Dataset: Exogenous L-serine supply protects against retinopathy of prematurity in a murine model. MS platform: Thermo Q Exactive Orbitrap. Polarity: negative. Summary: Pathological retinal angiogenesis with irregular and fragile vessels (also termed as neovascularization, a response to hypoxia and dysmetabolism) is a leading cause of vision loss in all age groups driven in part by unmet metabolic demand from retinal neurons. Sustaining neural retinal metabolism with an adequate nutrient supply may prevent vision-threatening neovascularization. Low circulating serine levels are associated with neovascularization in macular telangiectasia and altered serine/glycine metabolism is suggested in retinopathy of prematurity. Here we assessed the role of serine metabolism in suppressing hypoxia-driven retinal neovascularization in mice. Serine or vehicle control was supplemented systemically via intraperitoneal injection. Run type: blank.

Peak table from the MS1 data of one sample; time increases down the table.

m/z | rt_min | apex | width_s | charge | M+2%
149.0454 | 23.84 | 7.4e3 | 8 | - | -
131.0348 | 23.86 | 2.0e4 | 25 | - | -
157.0505 | 23.86 | 1.2e4 | 25 | - | -
134.0457 | 23.86 | 9.8e3 | 22 | - | -
202.0720 | 23.86 | 8.7e3 | 15 | - | -
354.8328 | 23.91 | 1.0e4 | 30 | - | -
95.9843 | 23.93 | 2.5e4 | 37 | - | -
118.9923 | 23.93 | 9.2e3 | 46 | - | -
266.8791 | 23.93 | 6.5e3 | 112 | - | -
238.8874 | 23.95 | 1.5e4 | 207 | - | -
232.8945 | 23.95 | 7.6e3 | 47 | - | -
88.4877 | 23.95 | 5.7e3 | 39 | - | -
222.9135 | 24.05 | 1.4e4 | 51 | - | -
94.9961 | 24.09 | 3.7e4 | 11 | - | -
172.9161 | 24.12 | 2.0e4 | 11 | - | -
84.7033 | 24.14 | 6.4e3 | 51 | - | -
290.8976 | 24.14 | 6.2e3 | 54 | - | -
278.8801 | 24.16 | 1.1e4 | 173 | - | -
360.8258 | 24.16 | 6.5e3 | 37 | - | -
76.9568 | 24.21 | 7.7e3 | 8 | - | -
172.9151 | 24.23 | 2.5e4 | 11 | - | -
78.3838 | 24.25 | 6.0e3 | 43 | - | -
76.9808 | 24.30 | 9.4e3 | 89 | - | -
121.0505 | 24.32 | 2.2e4 | 30 | - | -
238.8994 | 24.32 | 1.6e4 | 222 | - | -
150.0658 | 24.32 | 1.3e4 | 21 | - | -
95.0237 | 24.32 | 1.0e4 | 35 | - | -
344.8518 | 24.32 | 7.9e3 | 48 | - | -
228.0878 | 24.32 | 5.6e3 | 13 | - | -
131.0349 | 24.35 | 3.6e4 | 7 | - | -
145.0505 | 24.35 | 3.2e4 | 13 | - | -
163.0611 | 24.35 | 3.1e4 | 10 | - | -
136.0502 | 24.35 | 2.7e4 | 11 | - | -
148.0501 | 24.35 | 2.5e4 | 21 | - | -
134.0345 | 24.35 | 2.2e4 | 11 | - | -
120.0553 | 24.35 | 2.0e4 | 14 | - | -
90.0085 | 24.35 | 1.8e4 | 8 | - | -
92.0241 | 24.35 | 1.8e4 | 32 | - | -
133.0505 | 24.35 | 1.7e4 | 10 | - | -
157.0505 | 24.35 | 1.7e4 | 7 | - | -
118.0396 | 24.35 | 1.6e4 | 10 | - | -
171.0662 | 24.35 | 1.5e4 | 8 | - | -
130.0396 | 24.35 | 1.5e4 | 21 | - | -
162.0659 | 24.35 | 1.5e4 | 8 | - | -
108.0189 | 24.35 | 1.4e4 | 10 | - | -
147.0661 | 24.35 | 1.4e4 | 7 | - | -
105.0444 | 24.35 | 1.4e4 | 13 | - | -
187.0611 | 24.35 | 1.3e4 | 13 | - | -
175.0612 | 24.35 | 1.3e4 | 7 | - | -
149.0454 | 24.35 | 1.3e4 | 21 | - | -
177.0767 | 24.35 | 1.2e4 | 7 | - | -
189.0767 | 24.35 | 1.2e4 | 10 | - | -
160.0501 | 24.35 | 1.2e4 | 10 | - | -
159.0661 | 24.35 | 1.1e4 | 13 | - | -
186.0770 | 24.35 | 1.1e4 | 22 | - | -
124.0502 | 24.35 | 1.0e4 | 14 | - | -
161.0453 | 24.35 | 8.9e3 | 8 | - | -
216.0877 | 24.35 | 8.2e3 | 22 | - | -
190.0719 | 24.35 | 8.0e3 | 25 | - | -
119.0235 | 24.35 | 7.8e3 | 19 | - | -
172.0615 | 24.35 | 7.7e3 | 15 | - | -
152.0451 | 24.35 | 7.7e3 | 7 | - | -
188.0563 | 24.35 | 7.6e3 | 10 | - | -
74.9925 | 24.35 | 7.0e3 | 7 | - | -
144.0552 | 24.35 | 6.9e3 | 15 | - | -
214.0720 | 24.35 | 6.6e3 | 18 | - | -
198.0770 | 24.35 | 6.5e3 | 21 | - | -
184.0614 | 24.35 | 6.5e3 | 18 | - | -
179.0553 | 24.35 | 6.4e3 | 15 | - | -
174.0657 | 24.35 | 6.3e3 | 6 | - | -
166.0607 | 24.35 | 6.1e3 | 60 | - | -
116.0240 | 24.35 | 5.9e3 | 17 | - | -
178.0608 | 24.35 | 5.7e3 | 7 | - | -
135.0549 | 24.35 | 5.6e3 | 17 | - | -
76.9564 | 24.37 | 1.0e4 | 30 | - | -
95.9843 | 24.39 | 1.6e4 | 14 | - | -
146.9848 | 24.39 | 7.0e3 | 15 | - | -
132.8664 | 24.44 | 2.7e4 | 6 | - | -
134.8634 | 24.44 | 1.4e4 | 32 | - | -
224.8021 | 24.44 | 1.0e4 | 15 | - | -
313.1633 | 24.44 | 7.5e3 | 148 | - | -
134.8647 | 24.44 | 7.4e3 | 18 | - | -
208.8342 | 24.44 | 6.4e3 | 64 | - | -
223.7969 | 24.44 | 5.8e3 | 17 | - | -
172.9150 | 24.46 | 2.3e4 | 20 | - | -
294.9023 | 24.46 | 8.2e3 | 71 | - | -
334.8950 | 24.46 | 6.1e3 | 31 | - | -
173.9606 | 24.46 | 5.9e3 | 26 | - | -
149.0453 | 24.46 | 5.9e3 | 8 | - | -
84.7033 | 24.49 | 6.3e3 | 48 | - | -
118.9922 | 24.51 | 9.5e3 | 26 | - | -
94.9623 | 24.53 | 3.7e4 | 8 | - | -
149.0453 | 24.53 | 6.5e3 | 10 | - | -
94.9957 | 24.58 | 3.6e4 | 10 | - | -
172.9969 | 24.58 | 1.7e4 | 10 | - | -
176.9278 | 24.58 | 1.3e4 | 61 | - | -
154.9805 | 24.58 | 9.3e3 | 78 | - | -
172.9159 | 24.65 | 2.4e4 | 12 | - | -
295.7688 | 24.65 | 7.3e3 | 88 | - | -
94.9628 | 24.67 | 3.4e4 | 11 | - | -
